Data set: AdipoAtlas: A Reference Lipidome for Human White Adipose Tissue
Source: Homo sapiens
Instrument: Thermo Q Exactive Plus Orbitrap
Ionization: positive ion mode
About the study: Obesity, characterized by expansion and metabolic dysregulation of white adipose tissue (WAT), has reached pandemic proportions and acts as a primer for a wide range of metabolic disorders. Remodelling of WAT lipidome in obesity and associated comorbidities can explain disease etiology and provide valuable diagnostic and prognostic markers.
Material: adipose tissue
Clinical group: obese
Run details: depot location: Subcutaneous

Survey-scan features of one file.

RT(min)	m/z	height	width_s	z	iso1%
6.11	1077.504	9.6e5	8	-	-
6.11	577.976	7.1e5	6	-	-
6.11	268.956	6.6e5	8	-	-
6.11	599.985	6.4e5	6	-	-
6.11	829.297	6.0e5	4	-	-
6.11	583.998	6.0e5	7	-	-
6.11	419.992	5.2e5	5	-	-
6.11	427.991	4.8e5	3	-	-
6.11	187.021	3.7e5	6	-	-
6.12	172.980	1.8e6	13	-	-
6.12	269.143	1.3e6	12	-	-
6.12	844.524	1.2e6	7	-	-
6.12	269.019	1.1e6	7	-	-
6.12	637.478	9.5e5	5	-	-
6.12	1159.506	9.1e5	5	-	-
6.12	283.014	9.1e5	13	-	-
6.12	666.002	7.5e5	3	-	-
6.12	499.075	6.7e5	6	-	-
6.12	187.007	5.4e5	9	-	-
6.12	721.002	5.0e5	7	-	-
6.12	433.022	2.6e6	8	-	-
6.12	237.075	2.3e6	15	-	-
6.12	900.968	2.0e6	13	1	30
6.12	818.965	1.8e6	11	-	-
6.12	515.031	1.7e6	10	-	-
6.12	258.054	1.6e6	15	-	-
6.12	736.962	1.4e6	13	-	-
6.12	433.026	1.0e6	10	-	-
6.12	842.603	6.6e5	9	-	-
6.12	299.009	6.6e5	6	-	-
6.12	1119.006	5.9e5	6	-	-
6.12	269.031	5.3e5	8	-	-
6.13	918.015	1.2e6	3	-	-
6.13	768.958	9.3e5	5	-	-
6.13	885.525	8.3e5	2	-	-
6.13	608.966	7.9e5	4	-	-
6.13	353.976	6.6e5	9	-	-
6.13	186.913	5.8e5	7	-	-
6.13	499.983	5.6e5	5	-	-
6.13	186.981	4.1e5	6	-	-
6.14	894.559	2.0e6	5	-	-
6.14	269.023	1.0e6	10	-	-
6.14	719.480	8.8e5	5	-	-
6.14	408.960	8.7e5	7	-	-
6.14	187.011	7.0e5	9	-	-
6.14	1035.311	6.9e5	3	-	-
6.14	809.960	5.5e5	6	2	77
6.15	187.001	1.6e6	5	-	-
6.15	1060.581	1.5e6	7	1	60
6.15	790.576	1.4e6	4	-	-
6.15	869.798	1.1e6	6	2	75
6.15	840.587	1.1e6	13	-	-
6.15	727.957	9.9e5	2	-	-
6.15	828.796	8.1e5	4	1	81
6.15	281.952	6.3e5	11	-	-
6.15	246.951	4.8e5	8	-	-
6.16	269.010	1.5e6	5	-	-
6.16	787.794	1.2e6	6	2	81
6.16	818.593	1.1e6	8	-	-
6.16	550.975	7.4e5	8	-	-
6.16	319.078	6.4e5	5	-	-
6.16	363.955	5.7e5	8	-	-
6.16	171.099	5.6e5	4	-	-
6.16	254.082	4.4e5	4	-	-
6.17	895.563	1.2e6	5	-	-
6.17	411.010	1.2e6	2	-	-
6.17	157.975	1.0e6	4	-	-
6.17	1142.584	1.0e6	6	-	-
6.17	708.990	8.5e5	3	-	-
6.17	490.963	8.0e5	6	-	-
6.17	626.987	7.2e5	5	-	-
6.17	852.551	7.0e5	7	-	-
6.17	871.306	6.4e5	6	-	-
6.17	228.022	6.0e5	5	-	-
6.17	517.982	5.7e5	7	-	-
6.17	850.961	5.5e5	3	-	-
6.17	800.556	5.2e5	6	-	-
6.17	1020.588	4.7e5	5	-	-
6.17	479.246	4.4e5	5	-	-
6.17	328.927	4.2e5	5	-	-
6.18	857.586	2.3e6	7	-	-
6.18	899.594	2.0e6	8	1	35
6.18	978.578	2.0e6	6	1	61
6.18	271.973	1.4e6	10	-	-
6.18	980.593	1.4e6	6	1	42
6.18	940.601	1.4e6	6	1	36
6.18	228.984	1.3e6	10	-	-
6.18	936.570	1.1e6	5	1	43
6.18	468.971	1.1e6	7	-	-
6.18	855.570	9.0e5	6	-	-
6.18	263.985	5.6e5	11	-	-
6.18	246.924	3.8e5	8	-	-
6.18	501.259	3.7e5	9	-	-
6.19	884.575	1.1e6	5	1	51
6.19	350.993	9.5e5	4	-	-
6.19	187.003	8.7e5	5	-	-
6.19	844.763	6.2e5	5	2	90
6.19	446.956	5.2e5	8	-	-
6.19	979.795	5.1e5	2	-	-
6.19	897.791	5.0e5	3	2	158
6.19	556.996	4.9e5	6	-	-
6.19	185.115	4.8e5	12	-	-
6.19	802.572	2.4e6	5	1	46
6.19	815.788	1.3e6	3	2	81
6.19	856.789	1.2e6	4	2	89
6.19	774.787	1.2e6	4	2	87
6.19	733.785	1.2e6	5	1	37
6.19	886.265	8.2e5	3	-	-
6.19	926.766	7.0e5	4	2	66
6.19	269.015	6.6e5	2	-	-
6.19	966.576	6.2e5	3	-	-
6.19	938.792	5.6e5	5	-	-
6.19	1048.579	4.0e5	5	-	-
6.19	1021.591	3.8e5	3	-	-
6.19	427.991	3.5e5	4	-	-
6.19	215.088	3.5e5	7	-	-
6.19	900.682	2.6e5	7	-	-
6.19	243.938	2.6e5	11	-	-
6.20	186.991	2.1e6	5	-	-
6.20	938.586	1.9e6	5	1	50
6.20	854.567	1.9e6	5	-	-
6.20	610.781	1.5e6	3	-	-
6.20	244.954	1.3e6	9	-	-
6.20	245.079	5.7e5	13	-	-
6.20	611.282	5.1e5	5	-	-
6.20	162.941	3.4e5	5	-	-
6.21	858.599	1.9e6	10	1	58
6.21	280.954	1.9e6	15	-	-
6.21	1160.595	7.1e5	5	-	-
6.21	632.794	6.1e5	6	2	79
6.21	994.066	6.0e5	3	-	-
6.21	883.566	5.1e5	3	2	78
6.21	804.530	5.0e5	6	-	-
6.21	1076.070	4.9e5	3	-	-
6.21	803.761	4.4e5	5	-	-
6.21	755.798	4.4e5	5	2	69
6.21	591.997	3.4e5	4	-	-
6.21	250.051	3.0e5	8	-	-
6.21	605.483	2.0e5	3	-	-
6.22	834.602	2.2e6	5	-	-
6.22	1117.572	1.8e6	5	1	35
6.22	247.004	1.4e6	13	-	-
6.22	780.590	1.1e6	6	1	48
6.22	871.061	1.1e6	4	1	28
6.22	1035.068	8.6e5	3	-	-
6.22	823.071	7.3e5	5	-	-
6.22	364.953	6.7e5	12	-	-
6.22	474.993	5.3e5	2	-	-
6.22	950.547	5.1e5	5	1	70
6.22	796.799	5.1e5	3	-	-
6.22	925.574	4.0e5	5	-	-
6.22	1016.078	3.9e5	4	-	-
6.22	946.580	3.5e5	4	2	81
6.22	189.970	3.2e5	6	-	-
6.22	741.981	2.9e5	13	-	-
6.22	501.761	2.5e5	5	-	-
6.22	575.017	2.5e5	5	-	-
6.22	298.347	2.3e5	19	-	-
6.23	933.573	1.1e6	4	2	80
6.23	282.950	1.0e6	12	-	-
6.23	891.565	5.8e5	2	2	95
6.23	932.566	5.2e5	5	2	101
6.23	402.764	5.1e5	6	2	54
6.23	822.569	4.4e5	4	-	-
6.23	498.782	3.8e5	4	-	-
6.23	842.566	2.9e5	5	-	-
6.23	1014.569	2.8e5	5	-	-
6.23	285.949	2.6e5	14	-	-
6.24	996.589	2.7e6	6	1	43
6.24	789.058	2.1e6	3	1	15
6.24	994.573	1.4e6	6	1	55
6.24	868.543	1.3e6	6	1	65
6.24	1078.592	1.3e6	5	1	61
6.24	892.572	1.3e6	4	2	73
6.24	912.062	9.1e5	4	1	42
6.24	1076.575	7.8e5	6	1	68
6.24	164.921	7.6e5	8	-	-
6.24	953.064	7.2e5	4	1	47
6.24	851.570	7.2e5	4	2	64
6.24	830.060	7.1e5	6	-	-
6.24	993.563	7.1e5	4	-	-
6.24	1015.576	6.5e5	4	-	-
6.24	631.786	6.1e5	3	-	-
6.24	801.563	5.3e5	5	2	113
6.24	269.010	4.7e5	2	-	-
6.24	973.567	4.5e5	4	2	101
6.24	1161.598	4.4e5	6	-	-
6.24	843.572	4.0e5	6	2	86
6.24	975.579	3.1e5	4	-	-
6.24	872.650	3.0e5	5	-	-
6.24	1159.584	2.9e5	4	-	-
6.25	823.576	6.1e5	9	2	115
6.25	367.952	5.8e5	14	-	-
6.25	975.077	5.8e5	3	-	-
6.25	809.561	1.6e6	5	2	124
6.25	874.086	3.9e5	3	-	-
6.25	915.087	3.4e5	3	-	-
6.26	157.975	2.3e6	5	-	-
6.26	198.951	4.5e5	17	-	-
6.26	955.081	4.1e5	4	2	94
6.26	214.084	3.6e5	4	-	-
6.27	833.084	1.9e6	5	1	28
6.27	832.076	1.6e6	5	-	-
6.27	831.068	1.2e6	6	-	-
6.27	424.778	5.6e5	5	2	71
6.27	808.554	5.1e5	4	2	152
6.27	845.588	4.3e5	6	2	95
6.27	774.541	3.4e5	5	-	-
6.27	873.078	2.6e5	5	-	-
6.27	1074.561	2.3e5	4	-	-
6.28	910.554	2.2e6	7	1	61
6.28	198.989	1.0e6	16	-	-
6.28	813.609	9.8e5	4	-	-
6.28	992.557	4.5e5	6	-	-
6.28	849.560	2.9e5	9	1	70
6.28	347.269	2.6e5	6	-	-
6.29	826.536	2.8e5	4	1	77
6.29	858.559	2.0e5	6	-	-
6.30	836.617	2.5e6	10	1	66
6.30	872.575	1.4e6	6	1	62
6.30	860.615	9.4e5	6	1	55
6.30	844.581	5.0e5	6	2	79
6.30	239.978	3.3e5	11	-	-
6.30	901.072	3.3e5	4	2	125
6.30	422.762	2.9e5	3	-	-
6.30	981.598	2.6e5	5	-	-
6.30	369.311	2.4e5	10	-	-
6.30	795.547	2.2e5	5	-	-
6.31	796.585	2.0e6	5	1	56
6.31	222.005	1.6e6	16	1	9
6.31	796.555	1.1e6	6	2	104
6.31	819.608	9.2e5	13	-	-
6.31	1050.561	7.5e5	5	-	-
6.31	824.584	7.0e5	6	2	88
6.31	900.570	6.1e5	5	1	67
6.31	823.640	5.6e5	8	-	-
6.31	782.604	5.5e5	5	1	78
6.31	848.556	4.8e5	8	-	-
6.31	889.564	3.3e5	7	-	-
6.31	941.571	3.0e5	3	2	105
6.31	1132.564	3.0e5	5	-	-
6.31	982.573	2.9e5	3	2	61
6.31	899.560	2.7e5	4	-	-
6.31	846.635	2.4e5	6	-	-
6.31	879.562	2.3e5	3	-	-
6.32	968.558	2.2e6	5	-	-
6.32	816.552	1.2e6	4	2	102
6.32	846.054	3.4e5	5	-	-
6.32	184.073	7.0e5	8	-	-
6.32	844.619	6.0e5	7	1	41
6.32	825.590	4.7e5	5	-	-
6.32	927.556	2.4e5	4	2	130
6.32	166.052	2.2e5	16	-	-
6.32	962.541	2.0e5	5	-	-
6.33	812.077	9.0e5	8	-	-
6.33	793.561	8.9e5	5	2	92
6.33	822.638	7.9e5	8	-	-
6.33	887.056	4.6e5	4	-	-
6.33	1051.565	4.4e5	5	-	-
6.33	804.081	2.5e5	4	-	-
6.33	1133.567	2.4e5	4	-	-
6.33	843.548	2.3e5	4	-	-
6.33	474.793	2.1e5	15	-	-
6.33	1187.838	2.1e5	4	2	108
6.34	818.605	1.9e6	14	-	-
6.34	410.762	1.8e6	7	2	40
6.34	969.561	1.2e6	5	-	-
6.34	820.623	8.8e5	8	1	74
6.34	804.045	6.3e5	5	-	-
6.34	845.552	5.6e5	4	-	-
6.34	880.537	5.3e5	5	1	56
6.34	195.640	4.1e5	6	-	-
6.34	812.579	4.1e5	6	-	-
6.34	787.984	3.5e5	6	2	95
6.34	859.568	3.4e5	6	2	95
6.34	889.529	2.9e5	5	-	-
6.34	793.054	2.1e5	3	-	-
6.34	201.135	2.0e5	5	-	-
6.35	773.626	1.1e6	6	-	-
6.35	814.622	1.1e6	2	-	-
6.35	170.129	2.6e5	13	-	-
6.36	821.529	1.5e6	6	1	17
6.36	801.542	2.8e5	5	2	94
6.36	1195.333	2.7e5	4	2	144
6.36	1176.844	2.4e5	5	-	-
6.37	884.539	6.3e5	6	1	67
6.37	416.780	3.0e5	4	-	-
6.37	824.652	2.7e5	10	-	-
6.37	200.947	2.6e5	12	-	-
6.37	1189.852	2.4e5	4	2	139
6.37	791.540	2.3e5	6	-	-
6.38	165.051	1.1e6	9	-	-
6.38	821.084	5.4e5	7	2	123
6.38	785.506	4.4e5	10	-	-
6.38	917.605	4.1e5	6	-	-
6.38	816.639	3.8e5	6	-	-
6.38	846.540	3.2e5	6	-	-
6.38	425.786	3.0e5	3	-	-
6.38	902.528	2.8e5	6	-	-
6.38	181.982	2.0e5	7	-	-
6.38	159.970	1.8e6	8	-	-
6.38	786.063	5.9e5	6	2	73
6.38	798.628	5.0e5	8	-	-
6.38	849.579	3.7e5	8	-	-
6.38	930.579	2.6e5	5	-	-
6.38	1176.341	2.0e5	5	-	-
6.39	820.525	2.8e6	6	-	-
6.39	202.969	1.5e6	11	-	-
6.39	799.576	7.0e5	10	2	96
6.39	785.055	5.3e5	4	-	-
6.39	850.572	4.9e5	5	1	54
6.39	787.569	4.7e5	7	-	-
6.39	759.609	4.7e5	4	-	-
6.39	818.510	3.9e5	4	-	-
6.39	928.562	2.6e5	9	-	-
6.39	866.557	2.2e5	4	1	75
6.40	180.978	2.7e6	5	-	-
6.40	807.068	1.5e6	7	-	-
6.40	158.013	1.5e6	16	-	-
6.40	756.590	1.4e6	7	1	47
6.40	820.581	1.2e6	8	1	58
6.40	184.073	8.4e5	5	-	-
6.40	778.572	5.7e5	7	1	60
6.40	790.536	4.1e5	7	-	-
6.40	813.086	3.2e5	10	2	88
6.40	786.007	3.2e5	14	-	-
6.40	1177.853	2.7e5	6	2	177
6.40	1190.860	2.7e5	7	2	108
6.40	391.266	2.5e5	5	-	-
6.40	778.065	2.3e5	4	-	-
6.40	360.958	2.2e5	7	-	-
6.40	286.971	2.1e5	7	-	-
6.41	846.559	1.3e6	5	1	56
6.41	210.028	2.0e5	8	-	-
6.42	888.570	2.0e6	6	1	45
6.42	780.531	1.6e6	5	1	49
6.42	786.569	1.3e6	2	2	74
6.42	788.079	8.3e5	5	-	-
6.42	848.576	7.6e5	5	-	-
6.42	785.559	6.7e5	5	-	-
6.42	801.620	5.4e5	7	-	-
6.42	972.589	3.9e5	6	1	52
6.42	788.578	3.6e5	3	-	-
6.42	970.573	3.5e5	4	1	47
6.42	801.087	3.4e5	11	-	-
6.42	885.573	2.8e5	7	-	-
6.42	904.544	2.6e5	5	-	-
6.42	840.543	2.3e5	5	-	-
6.42	285.976	2.3e5	7	-	-
6.42	775.578	2.0e5	4	-	-
6.43	230.248	5.5e5	8	-	-
6.43	412.271	5.3e5	5	-	-
6.43	390.764	4.4e5	5	-	-
6.43	1177.350	2.2e5	5	-	-
6.44	252.046	6.2e5	9	-	-
6.44	776.521	4.2e5	5	1	38
6.44	803.558	2.7e5	8	-	-
6.44	784.063	2.2e5	4	-	-
6.44	770.597	2.1e6	5	-	-
6.44	822.541	2.0e6	6	1	53
6.44	786.571	1.5e6	3	2	64
6.44	798.600	1.5e6	6	1	37
6.44	797.084	9.3e5	8	-	-
6.44	892.602	6.0e5	7	1	60
6.44	337.285	5.5e5	7	1	33
6.44	884.569	4.3e5	7	-	-
6.44	544.357	3.2e5	13	3	102
6.44	529.682	2.9e5	8	-	-
6.44	792.577	2.8e5	4	-	-
6.44	391.772	2.7e5	7	-	-
6.44	774.567	2.4e5	6	-	-
6.44	182.032	2.2e5	15	-	-
6.45	808.076	1.9e6	6	-	-
6.45	809.084	1.9e6	6	1	54
6.45	175.985	1.5e6	13	-	-
6.45	800.616	7.2e5	8	-	-
6.45	762.541	6.1e5	7	1	48
6.45	403.772	4.0e5	10	-	-
6.45	789.086	3.0e5	7	-	-
6.45	882.553	2.3e5	5	-	-
6.45	826.669	2.1e5	5	-	-
6.45	196.899	2.0e5	6	-	-
6.46	412.778	1.3e6	7	2	49
6.46	411.770	9.3e5	5	-	-
6.46	739.544	8.1e5	7	-	-
6.46	799.100	6.0e5	6	2	92
6.46	177.981	6.0e5	18	-	-
6.46	196.648	3.7e5	8	2	32
6.46	1166.357	3.2e5	7	-	-
6.46	804.061	2.4e5	8	-	-
6.46	1180.876	2.4e5	6	2	108
6.47	826.574	1.0e6	7	1	47
6.47	730.575	5.6e5	8	1	50
6.47	816.648	5.4e5	6	1	75
6.47	805.068	4.1e5	6	2	120
6.47	773.562	3.8e5	6	2	66
6.47	728.559	2.7e5	5	-	-
6.47	816.568	2.5e5	4	2	117
6.47	906.559	2.5e5	8	-	-
6.48	159.970	1.9e6	3	-	-
